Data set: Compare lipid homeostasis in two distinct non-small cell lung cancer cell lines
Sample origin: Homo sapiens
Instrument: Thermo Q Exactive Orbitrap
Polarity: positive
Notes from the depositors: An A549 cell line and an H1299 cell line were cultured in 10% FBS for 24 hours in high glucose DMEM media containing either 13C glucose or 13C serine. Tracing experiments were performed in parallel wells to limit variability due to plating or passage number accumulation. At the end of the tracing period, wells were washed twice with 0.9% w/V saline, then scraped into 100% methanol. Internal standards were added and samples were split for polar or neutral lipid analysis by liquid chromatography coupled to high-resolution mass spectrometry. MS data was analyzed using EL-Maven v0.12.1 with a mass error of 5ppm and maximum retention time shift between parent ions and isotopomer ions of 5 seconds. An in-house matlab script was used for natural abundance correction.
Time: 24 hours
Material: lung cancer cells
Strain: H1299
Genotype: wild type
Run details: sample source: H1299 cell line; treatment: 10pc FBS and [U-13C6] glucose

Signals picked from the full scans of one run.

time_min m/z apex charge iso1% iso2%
13.28 825.6419 1.0e7 1 38 41
13.28 754.5962 1.0e7 - - -
13.28 817.6154 8.7e6 - - -
13.28 816.6120 6.9e6 - - -
13.30 751.6013 6.0e7 1 43 10
13.33 784.5855 1.5e8 1 49 22
13.33 766.5386 1.1e8 1 49 19
13.33 787.5952 1.0e8 1 47 26
13.33 769.5486 3.3e7 1 41 21
13.33 709.5541 1.8e7 1 42 10
13.33 778.5785 5.1e6 - - -
13.33 780.5858 4.4e6 1 71 43
13.33 776.5719 4.3e6 1 80 -
13.33 779.5821 4.1e6 - - -
13.34 774.5653 3.6e6 1 66 -
13.35 742.5387 2.1e7 1 46 17
13.35 716.5592 1.4e7 1 44 -
13.35 745.5488 5.4e6 - - -
13.35 731.6921 4.6e6 1 39 14
13.35 788.5203 3.4e6 1 47 -
13.37 704.5227 3.4e6 - - -
13.40 729.6121 5.7e6 1 71 -
13.40 731.6059 2.4e7 1 44 14
13.40 718.5750 2.3e7 1 43 14
13.40 721.5849 9.7e6 1 45 22
13.40 801.6421 7.7e6 1 36 35
13.40 728.6086 4.8e6 - - -
13.40 727.6057 4.3e6 - - -
13.40 733.6254 3.8e6 1 74 81
13.41 797.6283 1.6e7 1 77 83
13.41 794.6184 1.3e7 - - -
13.41 520.5088 9.8e6 1 34 10
13.41 538.5193 4.9e6 1 43 13
13.41 532.5490 4.8e6 1 41 -
13.41 530.5423 4.8e6 1 52 -
13.42 772.5855 6.0e7 1 49 26
13.42 834.6009 2.9e7 1 51 34
13.42 837.6108 1.7e7 1 50 40
13.42 795.6216 1.5e7 - - -
13.42 796.6250 1.5e7 - - -
13.42 793.6150 9.9e6 - - -
13.42 784.6235 5.4e6 - - -
13.42 783.6222 5.3e6 - - -
13.42 782.6188 4.5e6 - - -
13.42 780.6121 3.5e6 - - -
13.43 775.5954 4.7e7 1 48 33
13.43 790.5745 1.2e7 1 50 -
13.43 792.6114 9.6e6 - - -
13.43 785.6272 6.3e6 1 72 89
13.43 789.6411 3.6e6 1 45 45
13.43 781.6155 3.5e6 - - -
13.46 730.5386 7.4e6 1 42 14
13.46 792.5529 3.8e6 1 48 -
13.47 665.5829 2.2e7 1 42 9
13.47 763.5779 8.2e6 1 51 53
13.47 757.5583 6.4e6 - - -
13.47 734.5701 8.6e7 1 42 16
13.47 748.5282 5.8e7 1 46 12
13.47 747.6136 4.8e7 - - -
13.47 746.6102 4.6e7 - - -
13.47 749.6198 4.4e7 1 60 68
13.47 745.6070 4.3e7 - - -
13.47 737.5802 3.9e7 1 53 28
13.47 748.6166 3.7e7 - - -
13.47 755.6400 2.9e7 - - -
13.47 751.5380 2.7e7 1 39 13
13.47 756.6433 2.3e7 - - -
13.47 761.6599 1.9e7 1 52 56
13.47 759.5641 9.6e6 1 54 96
13.47 756.5537 3.6e6 - - -
13.48 744.6038 4.1e7 - - -
13.48 743.6003 3.0e7 - - -
13.48 757.6467 2.9e7 1 68 86
13.48 742.5968 2.8e7 - - -
13.48 753.6333 2.5e7 - - -
13.48 610.1843 2.4e7 1 55 30
13.48 754.6367 2.0e7 - - -
13.48 740.5906 1.5e7 - - -
13.48 741.5940 1.5e7 - - -
13.48 765.6734 4.6e6 - - -
13.50 796.5853 5.3e6 1 47 18
13.52 766.5745 3.5e7 1 51 11
13.52 766.6780 1.5e7 1 46 11
13.52 754.5382 8.4e6 1 40 -
13.52 769.5830 3.5e6 1 36 -
13.52 887.6270 3.4e6 1 59 81
13.53 795.6004 7.4e6 1 49 13
13.53 746.5102 3.8e6 1 40 -
13.53 805.6340 3.4e6 1 58 87
13.54 724.5282 1.2e8 1 47 13
13.54 727.5380 2.8e7 1 41 15
13.54 742.5755 7.5e6 1 43 -
13.54 733.5587 5.7e6 - - -
13.54 816.5905 3.7e6 1 55 43
13.54 822.6417 3.6e6 - - -
13.54 810.6008 5.5e7 1 52 29
13.54 813.6108 3.6e7 1 44 29
13.54 823.6445 4.2e6 1 78 74
13.55 553.5682 1.4e7 1 41 7
13.55 571.5788 8.8e6 1 40 8
13.56 779.6277 3.7e6 1 61 -
13.57 768.5919 1.2e7 1 39 -
13.57 771.6024 1.2e7 - - -
13.57 774.5429 7.1e6 1 50 18
13.57 781.6340 4.8e6 1 60 83
13.57 777.5527 4.5e6 1 47 36
13.60 782.6578 3.7e7 - - -
13.60 787.6747 3.6e7 1 52 55
13.60 791.6882 1.1e7 1 37 37
13.61 777.6413 1.2e8 1 50 51
13.61 744.5899 3.6e6 1 59 -
13.61 773.6283 2.3e8 1 76 86
13.61 772.6250 2.2e8 - - -
13.61 771.6217 2.1e8 - - -
13.61 770.6186 1.9e8 - - -
13.61 768.6119 1.4e8 - - -
13.61 766.6055 9.8e7 - - -
13.61 783.6612 4.3e7 1 80 101
13.61 781.6544 4.2e7 - - -
13.61 1523.1739 1.1e7 1 77 70
13.61 1520.1642 9.8e6 1 81 69
13.62 760.5862 7.6e8 1 47 22
13.62 763.5956 3.3e8 1 51 33
13.62 769.6153 1.4e8 - - -
13.62 767.6087 8.0e7 - - -
13.63 728.5717 5.4e6 - - -
13.64 792.5891 8.7e6 1 54 16
13.64 782.5663 7.7e6 1 55 15
13.64 729.5758 5.1e6 - - -
13.64 785.5751 3.7e6 1 45 -
13.65 718.5384 6.0e7 1 42 17
13.65 721.5482 8.7e6 1 54 32
13.65 730.5780 6.4e6 - - -
13.65 726.5650 4.5e6 - - -
13.65 727.5682 4.0e6 - - -
13.65 733.5881 3.4e6 1 51 -
13.65 724.5583 3.2e6 - - -
13.66 750.5443 2.9e7 1 47 15
13.66 731.5818 4.9e6 - - -
13.66 732.5879 3.7e6 - - -
13.67 753.5543 1.2e7 1 41 29
13.67 825.6517 3.1e6 - - -
13.69 748.5860 4.1e6 1 44 -
13.70 794.6062 1.5e7 1 53 20
13.70 797.6164 1.2e7 1 48 28
13.73 800.6472 7.4e7 - - -
13.73 797.6371 6.8e7 - - -
13.73 792.6205 6.6e7 1 65 66
13.73 805.6637 3.0e7 - - -
13.73 807.6704 1.5e7 1 69 63
13.73 810.6803 9.1e6 - - -
13.73 815.6977 6.9e6 1 49 63
13.74 801.6505 7.7e7 1 67 72
13.74 811.6839 9.6e6 1 72 92
13.75 799.6438 8.1e7 - - -
13.75 798.6405 7.1e7 - - -
13.75 808.5823 7.7e6 1 50 -
13.75 786.6017 5.1e8 1 50 30
13.75 796.6338 5.8e7 - - -
13.75 795.6304 4.2e7 - - -
13.75 803.6322 3.4e7 1 46 13
13.75 1575.2055 8.9e6 1 98 81
13.75 1572.1955 5.6e6 1 111 97
13.75 757.5977 5.6e6 - - -
13.75 758.6014 5.3e6 - - -
13.76 789.6110 3.6e8 1 47 38
13.76 744.5543 1.1e8 1 45 20
13.76 747.5641 2.6e7 1 45 30
13.76 834.6009 2.2e7 1 58 -
13.76 806.6669 1.4e7 - - -
13.76 756.5945 7.0e6 - - -
13.76 754.5877 5.9e6 - - -
13.76 755.5910 5.3e6 - - -
13.76 752.5809 4.4e6 - - -
13.76 759.6048 4.3e6 1 65 46
13.76 753.5844 3.5e6 - - -
13.76 811.5913 3.4e6 1 60 -
13.77 792.5540 3.1e7 1 55 17
13.77 768.5907 5.8e6 - - -
13.81 726.5441 3.7e6 1 50 18
13.83 768.5548 2.8e8 1 49 17
13.83 813.6109 2.2e7 - - -
13.83 822.6421 5.5e6 - - -
13.83 779.5913 5.5e6 - - -
13.83 824.6488 4.8e6 - - -
13.84 810.6010 9.3e7 1 49 -
13.84 849.6606 1.0e7 1 75 91
13.84 848.6572 7.7e6 - - -
13.84 780.5942 7.7e6 1 68 62
13.84 853.6738 7.0e6 1 46 48
13.84 778.5880 6.0e6 - - -
13.84 790.5363 5.9e6 1 54 -
13.84 825.6522 5.3e6 1 70 77
13.84 776.5812 5.2e6 1 73 -
13.84 823.6463 4.9e6 - - -
13.84 821.6392 4.8e6 - - -
13.84 783.6051 4.8e6 1 54 57
13.84 845.6471 4.8e6 - - -
13.84 843.6404 4.5e6 - - -
13.84 627.5349 3.8e6 1 48 16
